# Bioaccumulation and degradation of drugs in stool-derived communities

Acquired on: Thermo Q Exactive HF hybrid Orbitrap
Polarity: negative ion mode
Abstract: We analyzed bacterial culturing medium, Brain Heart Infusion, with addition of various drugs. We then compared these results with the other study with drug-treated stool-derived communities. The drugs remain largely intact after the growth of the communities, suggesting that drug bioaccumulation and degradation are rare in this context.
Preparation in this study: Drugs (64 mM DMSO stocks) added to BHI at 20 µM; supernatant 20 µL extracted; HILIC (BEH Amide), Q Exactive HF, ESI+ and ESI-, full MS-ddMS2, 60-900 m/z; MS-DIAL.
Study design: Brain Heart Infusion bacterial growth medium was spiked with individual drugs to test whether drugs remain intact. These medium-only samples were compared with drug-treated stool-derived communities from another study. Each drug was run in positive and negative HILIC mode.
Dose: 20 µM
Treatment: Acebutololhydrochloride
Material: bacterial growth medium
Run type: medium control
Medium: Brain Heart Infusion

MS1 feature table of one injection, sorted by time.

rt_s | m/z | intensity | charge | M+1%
97 | 189.040 | 2.2e5 | - | -
97 | 347.146 | 2.0e5 | - | -
97 | 187.022 | 2.0e5 | - | -
97 | 402.188 | 1.7e5 | - | -
97 | 174.022 | 1.7e5 | - | -
97 | 437.241 | 1.5e5 | - | -
97 | 653.352 | 1.5e5 | - | -
97 | 461.087 | 1.4e5 | - | -
97 | 160.061 | 1.1e6 | - | -
97 | 177.022 | 9.2e5 | - | -
97 | 277.096 | 8.2e5 | 1 | 18
97 | 285.055 | 4.7e5 | - | -
97 | 455.239 | 3.6e5 | - | -
97 | 341.044 | 3.0e5 | - | -
97 | 159.007 | 2.5e5 | - | -
97 | 383.144 | 2.1e5 | - | -
97 | 235.926 | 1.9e5 | - | -
97 | 263.104 | 1.8e5 | - | -
97 | 331.022 | 1.7e5 | - | -
97 | 371.146 | 1.4e5 | - | -
97 | 419.149 | 1.3e5 | - | -
97 | 96.969 | 1.3e5 | - | -
97 | 254.089 | 8.2e5 | - | -
97 | 222.063 | 4.3e5 | - | -
97 | 325.081 | 4.0e5 | - | -
97 | 372.160 | 3.3e5 | - | -
97 | 181.017 | 2.6e5 | - | -
97 | 614.287 | 1.9e5 | - | -
97 | 139.006 | 1.7e5 | - | -
97 | 410.134 | 1.6e5 | - | -
97 | 294.119 | 1.5e5 | - | -
97 | 458.178 | 1.3e5 | - | -
98 | 469.231 | 6.8e5 | - | -
98 | 180.052 | 5.1e5 | - | -
98 | 376.173 | 5.0e5 | - | -
98 | 268.105 | 4.8e5 | - | -
98 | 779.294 | 1.6e5 | - | -
98 | 327.078 | 1.4e5 | - | -
98 | 304.115 | 1.5e6 | 1 | 13
98 | 197.129 | 1.2e6 | 1 | 16
